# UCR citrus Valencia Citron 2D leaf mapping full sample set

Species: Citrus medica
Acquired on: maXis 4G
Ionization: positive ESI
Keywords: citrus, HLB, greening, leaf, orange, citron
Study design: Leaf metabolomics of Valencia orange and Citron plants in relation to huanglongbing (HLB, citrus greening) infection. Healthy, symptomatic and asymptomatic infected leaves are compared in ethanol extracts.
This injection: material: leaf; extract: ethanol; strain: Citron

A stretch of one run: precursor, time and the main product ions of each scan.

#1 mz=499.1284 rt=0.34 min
# peak_mz,abundance
137.0044,34
178.0490,34
197.9545,35
220.0389,45
236.0695,31
242.9733,39
243.0419,114
247.0345,32
251.0696,34
258.0501,62
261.0591,1000
262.0615,152
310.0689,80

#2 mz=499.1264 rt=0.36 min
# peak_mz,abundance
161.1326,44
199.9892,46
243.0448,132
244.0566,50
244.9986,33
247.9885,66
259.0454,46
261.0573,1000
262.0630,117
268.1044,33
293.0002,40
293.1133,70
301.7939,31
420.0311,50
423.0388,42
432.2337,35

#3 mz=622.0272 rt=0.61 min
# peak_mz,abundance
205.9541,95
212.9126,81
227.9266,100
243.9461,81
245.9339,232
246.9073,95
250.8866,85
265.9478,123
289.0891,142
294.9312,128
329.9389,100
353.0909,66
357.0167,52
369.0467,100
373.9601,90
386.9157,90
413.0307,109
417.4556,133
423.0885,71
539.9138,81
540.9899,90
558.0065,81
581.6608,109
622.0339,1000

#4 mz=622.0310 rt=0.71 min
# peak_mz,abundance
166.9971,55
167.0172,62
186.8073,58
186.9627,114
232.9226,49
244.8736,86
274.8926,58
277.0345,74
289.9340,65
302.9819,80
338.0235,108
351.9675,65
421.3409,86
455.9828,74
461.4514,71
485.8933,80
494.4107,83
519.9370,58
527.9955,74
529.8385,89
558.0051,37
563.3868,120
592.8726,55
616.6758,65
622.0331,1000

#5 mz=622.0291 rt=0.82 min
# peak_mz,abundance
221.8798,56
232.8754,60
238.1128,38
269.8429,88
289.9496,60
309.9425,47
313.0041,53
331.0799,47
331.9558,147
344.9618,56
391.9784,72
393.9629,72
434.3804,63
440.5415,78
449.1670,50
457.9747,66
459.8331,81
472.9480,91
475.6703,72
477.9908,63
490.7442,72
526.3083,56
539.9086,63
539.9496,66
549.5436,113
559.0288,50
588.4694,100
622.0295,1000

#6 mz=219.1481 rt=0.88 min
# peak_mz,abundance
85.0630,93
95.0822,60
97.9956,90
99.9820,116
120.0552,86
127.0156,86
137.9644,67
141.0890,104
142.0578,71
145.0614,60
154.9407,63
160.0738,1000
160.9641,56
161.0801,63
172.9498,48
181.1195,82
181.9166,90
181.9676,123
185.9850,112
187.9705,142
190.0587,71
190.9920,131
199.9770,60
201.9958,93
213.1039,164
214.9302,149
217.1030,71
219.1452,258

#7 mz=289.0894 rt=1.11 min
# peak_mz,abundance
80.9472,91
129.0880,58
132.9620,71
148.0464,123
187.2208,78
190.0809,74
192.8853,107
215.0524,84
221.9080,78
226.0080,104
226.9855,55
231.0436,65
238.9101,78
239.0275,68
243.0521,175
245.0189,87
247.8714,91
248.9847,58
252.9302,61
256.0238,87
257.9561,84
262.9541,68
266.2541,104
270.9576,74
271.0565,94
271.0759,107
272.0906,74
289.0866,1000

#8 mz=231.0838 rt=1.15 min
# peak_mz,abundance
100.0286,145
131.0506,60
140.0839,132
155.0352,98
173.0788,136
175.1126,119
214.1132,123
215.1312,111
231.0844,1000

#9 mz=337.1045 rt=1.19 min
# peak_mz,abundance
84.0362,65
102.0570,62
134.9961,102
165.0574,74
169.0469,59
183.0905,62
203.0510,77
219.0183,62
227.0936,81
238.8985,81
253.1032,108
255.8552,65
277.0611,102
279.9411,68
283.1452,68
286.0276,74
290.0471,65
295.0290,71
296.9830,90
298.9272,99
306.9962,152
310.1751,65
315.8892,77
321.0068,84
321.7114,136
324.0857,90
331.1221,74
337.1056,1000

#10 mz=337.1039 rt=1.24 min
# peak_mz,abundance
114.0539,111
153.1002,130
155.0337,125
157.0617,53
174.9958,96
194.9630,53
233.1150,188
250.0039,82
250.1312,58
272.0381,139
281.9277,96
291.0025,154
305.0583,168
306.1808,96
310.8938,96
312.0337,91
313.6852,106
316.0813,115
316.1477,135
319.0296,77
322.0315,178
335.4074,144
337.1068,1000

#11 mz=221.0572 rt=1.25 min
# peak_mz,abundance
97.0336,90
108.0716,139
144.0367,75
157.0103,52
170.9609,105
185.0771,453
186.0910,435
214.9271,67
221.0612,1000

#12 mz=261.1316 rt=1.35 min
# peak_mz,abundance
147.0387,67
187.9955,70
206.9534,113
221.9648,103
237.9460,90
248.8789,53
261.1340,1000

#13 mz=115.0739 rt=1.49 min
# peak_mz,abundance
90.9464,206
97.0642,412
100.9429,67
115.0750,1000

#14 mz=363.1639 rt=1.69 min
# peak_mz,abundance
223.1210,145
248.8947,60
305.1505,171
363.1618,1000

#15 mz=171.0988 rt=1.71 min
# peak_mz,abundance
111.0792,65
113.9669,114
120.0248,118
131.9299,69
149.9579,95
162.0079,75
171.0990,1000

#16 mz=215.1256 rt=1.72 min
# peak_mz,abundance
90.9030,89
151.1084,147
151.9787,80
198.9937,169
213.0088,102
215.1264,1000

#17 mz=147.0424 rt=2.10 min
# peak_mz,abundance
91.0539,66
105.0571,82
119.0498,148
122.0208,52
123.9593,87
132.9559,73
147.0436,1000

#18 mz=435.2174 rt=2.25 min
# peak_mz,abundance
179.0214,60
255.0181,49
265.0518,55
267.0684,36
292.9195,41
295.0600,55
311.2197,63
313.0476,66
322.0099,38
335.9923,38
377.0497,74
399.2280,60
405.0012,52
419.1435,71
435.2216,1000

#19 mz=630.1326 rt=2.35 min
# peak_mz,abundance
85.0273,307
129.0542,250
140.9837,182
149.0625,318
188.9954,250
214.9650,193
219.0205,341
267.0534,330
303.0513,898
321.0122,239
324.0215,477
328.0255,205
331.0999,739
334.0616,284
359.0058,284
360.0085,273
376.9923,193
377.0227,398
386.0377,227
395.0306,239
399.0404,432
415.9856,205
467.0320,227
476.0859,239
489.0217,182
573.9488,193
601.1462,307
630.1272,1000

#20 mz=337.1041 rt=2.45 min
# peak_mz,abundance
80.9465,85
99.9843,71
119.0499,68
147.0432,68
148.0431,102
156.0567,112
156.9827,78
206.0203,71
215.0619,82
218.9454,58
219.0043,68
219.0684,99
221.0789,105
227.0867,68
227.9797,88
231.0345,75
235.0126,150
241.0863,61
242.1968,71
245.9782,85
262.9780,71
265.9122,85
270.8990,75
277.8694,88
297.1294,88
299.1201,75
305.0301,102
337.1045,1000

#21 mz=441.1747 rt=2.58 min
# peak_mz,abundance
91.0489,62
93.0694,69
94.0709,77
154.1307,59
245.0529,64
271.0385,67
288.9135,36
289.0520,111
289.7193,36
304.0355,51
314.9761,41
355.1850,46
397.1779,93
402.9377,46
417.0984,39
417.2064,44
439.2253,75
441.1775,1000

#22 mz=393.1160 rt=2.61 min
# peak_mz,abundance
207.9642,51
214.0909,102
218.8393,45
220.9218,48
227.0365,40
229.0524,65
302.8836,37
303.0226,45
317.8925,74
326.0539,31
349.1249,54
391.1327,184
391.1700,48
393.1162,1000

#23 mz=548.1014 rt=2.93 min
# peak_mz,abundance
119.0480,120
147.0432,1000
148.0477,74
149.0363,59
189.0060,100
207.0154,110
221.0139,51
229.0333,56
239.0155,54
247.9254,47
287.0823,49
288.0555,56
315.0460,76
327.7526,64
337.0645,44
346.0126,74
359.0431,61
361.0578,91
367.0280,49
375.0744,59
401.0604,64
409.0402,93
409.0705,100
437.0269,61
450.9805,59
451.0389,113
476.8792,54
545.9565,51

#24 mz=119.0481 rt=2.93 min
# peak_mz,abundance
91.0540,305
92.0588,57
119.0467,1000

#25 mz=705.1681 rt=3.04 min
# peak_mz,abundance
119.0480,167
143.0345,89
147.0430,1000
148.0530,105
149.0513,56
165.0618,108
188.0630,71
193.0532,77
213.0736,62
233.1025,86
266.8531,96
341.0110,86
352.0753,52
371.1285,77
403.0610,52
415.9530,127
419.0222,43
422.9257,77
427.1889,62
436.2904,59
498.9256,56
519.0563,74
544.9670,74
545.1417,62
547.4620,65
603.2042,65
653.0434,52
701.3628,49

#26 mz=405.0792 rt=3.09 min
# peak_mz,abundance
97.0631,96
145.0031,111
145.0245,144
146.0318,197
147.0371,135
149.0566,82
177.0538,495
178.0562,250
189.0201,130
199.0347,389
223.0116,67
229.0299,1000
231.0365,154
233.9801,154
281.0348,111
286.9559,87
302.9679,67
322.9715,87
343.2022,72

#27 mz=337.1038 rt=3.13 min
# peak_mz,abundance
147.0372,65
157.0590,107
163.0739,100
169.0278,55
170.9786,89
171.1247,117
177.0515,127
177.1051,48
188.9928,113
197.0939,62
213.1739,41
215.1048,103
229.0291,96
231.0560,110
243.1188,76
247.0823,48
257.1580,48
262.0678,72
289.0269,48
291.1998,82
302.0665,93
310.9672,58
313.0077,62
315.0815,89
330.2504,55
337.1035,1000

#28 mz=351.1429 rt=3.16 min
# peak_mz,abundance
145.0291,91
147.0446,403
151.0957,103
160.0824,103
165.0703,99
170.0890,79
177.0600,91
208.1424,111
211.9148,119
215.9210,79
243.1827,91
247.1276,1000
248.1274,111
249.1361,87
264.0234,79
282.1042,123
287.0428,79
292.0516,79
293.9506,83
299.1090,142
307.1101,95
320.0659,87
324.9836,91
333.3001,111
334.1504,111
347.9231,99
349.1929,83
351.1385,490

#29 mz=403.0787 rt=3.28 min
# peak_mz,abundance
98.9723,118
124.9907,105
178.9972,89
197.0490,80
200.0258,122
201.0333,76
221.0914,101
222.9283,89
229.0306,240
241.0720,93
245.0329,131
280.0359,110
302.0391,249
317.0641,1000
318.0659,110
322.0669,181
339.0781,122
350.0898,169
352.0316,131
352.0651,118
359.0773,135
362.0012,110
364.0691,105
372.0841,118
373.0840,89
381.0879,139
387.0282,131
391.0400,93

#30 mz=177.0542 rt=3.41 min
# peak_mz,abundance
95.0866,85
97.0079,131
116.9732,146
122.0656,116
134.0677,156
134.9940,85
139.9987,55
177.0566,1000

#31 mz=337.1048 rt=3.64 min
# peak_mz,abundance
83.0470,77
147.0452,91
149.0512,104
176.9395,88
205.0756,84
207.0573,54
216.9619,108
227.0832,94
229.0295,67
239.0532,111
243.1435,77
272.9610,91
274.8881,71
275.0003,67
275.9888,57
296.9685,61
301.1708,77
303.0878,61
314.9771,94
315.1113,57
315.1700,101
317.0280,74
322.9133,54
325.0911,74
325.2686,81
329.0659,61
335.1003,74
337.1049,1000

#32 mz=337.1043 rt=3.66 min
# peak_mz,abundance
119.0468,122
124.1204,77
132.9888,93
133.0824,87
147.0421,250
162.0731,64
190.8456,54
201.0134,83
215.0132,61
221.0249,135
239.0266,54
240.9676,70
245.0905,96
246.0630,103
253.0977,83
255.0052,80
259.0876,45
262.9908,96
265.1093,42
266.9289,38
271.0461,87
312.0495,45
313.0827,128
315.1761,61
337.1021,1000

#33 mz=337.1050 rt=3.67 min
# peak_mz,abundance
119.0579,83
127.0379,52
130.0477,57
147.0499,122
167.0384,62
174.1401,132
176.0479,67
192.0220,73
202.1044,83
203.0377,86
215.0182,52
218.0437,67
221.0701,73
230.8714,70
236.8919,62
252.0961,78
256.0548,54
276.8987,60
279.0856,52
288.0241,70
301.1122,73
304.0251,57
311.0412,57
314.0536,62
324.1253,91
331.8938,60
332.9424,54
337.1029,1000

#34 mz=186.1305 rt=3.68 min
# peak_mz,abundance
78.0063,583
84.9594,367
96.0155,267
98.9731,517
111.0798,317
115.0528,367
127.1001,600
130.9964,517
144.0606,533
145.0964,433
150.0123,233
150.9675,333
151.0315,533
153.9568,417
158.0024,267
159.9714,400
162.0041,350
163.1112,1000
163.9387,383
177.0565,567
181.1338,467
181.9436,233

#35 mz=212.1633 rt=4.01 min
# peak_mz,abundance
107.0855,308
111.0808,338
126.9864,308
135.1149,1000
136.1207,292
148.9745,277
151.9343,185
152.0079,292
153.1263,477
162.0029,461
171.9904,261
172.9750,215
194.1209,354
194.1479,308

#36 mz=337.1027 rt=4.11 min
# peak_mz,abundance
83.0489,124
186.9178,53
187.0906,71
217.0830,89
238.9922,89
254.8385,98
265.9005,120
287.0712,58
294.0171,111
337.1028,1000

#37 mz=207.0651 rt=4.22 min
# peak_mz,abundance
103.0518,18
119.0485,31
121.0627,18
134.0426,24
135.0797,27
148.0493,46
149.0169,21
149.0549,19
151.0785,42
163.0400,88
163.0778,17
164.0445,95
164.0835,25
175.0373,30
179.0683,24
192.0414,122
207.0667,1000

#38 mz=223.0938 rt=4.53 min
# peak_mz,abundance
84.9583,60
98.0664,58
109.0195,58
113.0903,64
133.9750,49
140.9977,38
145.0310,92
155.9601,68
159.0017,47
159.9684,47
170.9690,73
175.9910,45
177.0457,55
177.9745,49
180.0612,47
182.1217,40
192.0413,64
195.0514,55
196.1629,43
198.9602,60
200.9711,73
203.9311,51
209.0645,75
211.0043,45
212.9701,40
217.1053,96
218.0328,45
223.0971,1000

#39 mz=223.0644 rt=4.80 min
# peak_mz,abundance
89.0533,64
105.0310,57
124.9893,44
129.0218,71
132.9777,54
136.9386,47
138.0679,49
144.9861,54
147.0490,52
151.0383,84
159.1160,74
171.0039,81
172.9883,44
181.0867,74
184.9478,49
190.9970,59
191.0431,69
193.1263,61
200.9777,113
207.0016,84
207.0323,440
208.0941,93
209.0004,44
209.9511,54
211.1594,59
214.0189,54
216.1281,59
223.0626,1000

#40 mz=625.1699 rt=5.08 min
# peak_mz,abundance
142.9437,59
254.0206,175
264.8481,93
267.9364,45
272.0179,43
289.9485,39
333.2339,50
337.0986,100
337.2132,43
337.7339,32
339.0438,39
339.0858,1000
340.0941,91
341.0884,39
366.8212,54
439.8086,41
459.1996,41
467.0982,54
478.0255,39
568.8438,41
584.9768,32
622.0352,265
622.0754,82
623.0360,36
623.5167,61

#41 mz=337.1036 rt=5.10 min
# peak_mz,abundance
125.0293,137
134.0044,129
147.0391,99
173.1476,112
184.9657,77
204.0824,86
204.8981,112
234.0437,99
234.1996,142
238.9909,73
253.2573,112
254.0202,193
258.0245,124
259.9031,69
260.1023,176
264.9240,107
277.1396,82
281.9887,90
287.1004,116
300.0431,112
307.0172,120
307.1112,82
312.8720,94
316.8697,77
317.0172,69
320.8855,73
325.9717,99
337.1049,1000

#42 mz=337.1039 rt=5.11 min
# peak_mz,abundance
110.0996,95
124.0411,99
161.0030,125
177.0141,70
179.0116,92
202.8723,66
212.1477,88
221.0206,59
236.0434,84
238.9937,88
252.9447,103
254.0154,92
262.9454,51
265.9736,84
271.9305,92
283.0129,77
285.0710,88
289.8369,66
291.8481,51
293.1396,95
300.0255,92
301.8822,84
301.9218,92
307.0206,59
309.0244,73
335.1599,48
337.1022,1000

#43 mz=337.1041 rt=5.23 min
# peak_mz,abundance
89.0593,79
136.9967,83
147.0363,86
159.0534,113
159.9664,143
163.0800,60
169.0230,94
177.1169,98
226.9733,86
233.0323,79
246.1331,75
256.0473,102
261.0666,60
261.9808,150
267.1061,68
277.2001,64
286.0992,56
300.9643,139
306.9659,60
315.0203,86
316.0119,56
318.8614,53
319.0267,68
327.1119,60
331.0447,45
337.1023,1000

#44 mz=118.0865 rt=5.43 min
# peak_mz,abundance
101.0619,85
118.0859,1000

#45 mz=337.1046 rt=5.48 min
# peak_mz,abundance
90.9749,99
129.0391,126
147.0454,90
180.9958,54
194.9914,90
205.0168,90
209.0793,86
219.1366,72
232.8580,95
235.1292,122
239.9857,99
246.9203,113
291.0885,81
292.0446,135
298.1682,81
299.9268,81
303.9539,158
311.9682,122
312.9103,140
313.1885,126
313.9115,108
314.9758,104
334.9044,59
334.9651,126
337.1074,1000

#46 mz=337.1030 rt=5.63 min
# peak_mz,abundance
144.9846,95
162.0042,83
182.9641,95
197.1305,190
216.0060,103
218.8751,119
219.0216,63
234.9331,51
238.9694,91
253.1279,55
263.9212,83
270.9383,75
280.9493,158
289.1082,91
295.9544,103
300.9202,126
315.0417,83
315.1245,87
315.9935,87
316.9808,59
325.9352,63
335.1738,75
337.1060,1000

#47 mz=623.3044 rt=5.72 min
# peak_mz,abundance
137.0880,53
232.9258,38
274.9131,36
293.9079,69
323.1461,1000
324.1523,300
326.2729,41
372.9400,33
450.9018,41
450.9662,53
467.9320,79
476.0143,61
478.0065,89
498.9355,51
521.2034,31
567.3862,66
580.7429,33
583.8259,59

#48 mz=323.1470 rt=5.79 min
# peak_mz,abundance
220.8857,66
238.8481,85
316.8965,63
323.1469,1000

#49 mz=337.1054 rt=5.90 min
# peak_mz,abundance
153.1267,110
177.0164,57
179.1095,88
183.9726,101
202.0302,110
220.9389,114
231.9787,136
232.0353,70
234.8455,79
238.8985,61
238.9721,132
258.9304,83
261.0617,114
268.7720,110
269.9214,88
276.0163,127
285.0799,88
297.8610,75
301.9743,75
302.9604,70
308.9033,101
309.0573,110
318.9843,127
320.9373,70
324.9915,88
328.1257,57
333.9023,53
337.1061,1000

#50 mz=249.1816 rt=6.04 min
# peak_mz,abundance
90.9783,73
95.0470,105
117.9269,127
147.0441,193
155.9085,98
156.0161,127
157.9825,58
163.0914,95
163.9413,76
165.1265,76
177.0162,62
181.0388,102
186.9894,95
190.9980,69
191.0257,218
193.0974,65
195.1065,95
197.0185,65
199.0278,127
200.9843,95
219.0253,76
219.0714,127
225.0331,58
225.2188,73
227.9184,69
232.9401,95
240.9366,95
249.1797,1000

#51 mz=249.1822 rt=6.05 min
# peak_mz,abundance
123.0423,102
147.1161,85
149.0567,159
155.0860,94
156.8953,81
170.0153,126
178.0192,94
179.0473,85
181.0533,102
190.8574,81
191.1461,81
191.1798,110
194.9840,175
196.9756,150
205.0345,118
209.1175,85
210.9599,102
216.9864,138
218.0424,81
218.1102,175
219.0235,98
219.1126,85
223.0320,175
232.9218,126
238.0854,142
240.0343,102
240.1227,98
249.1833,1000
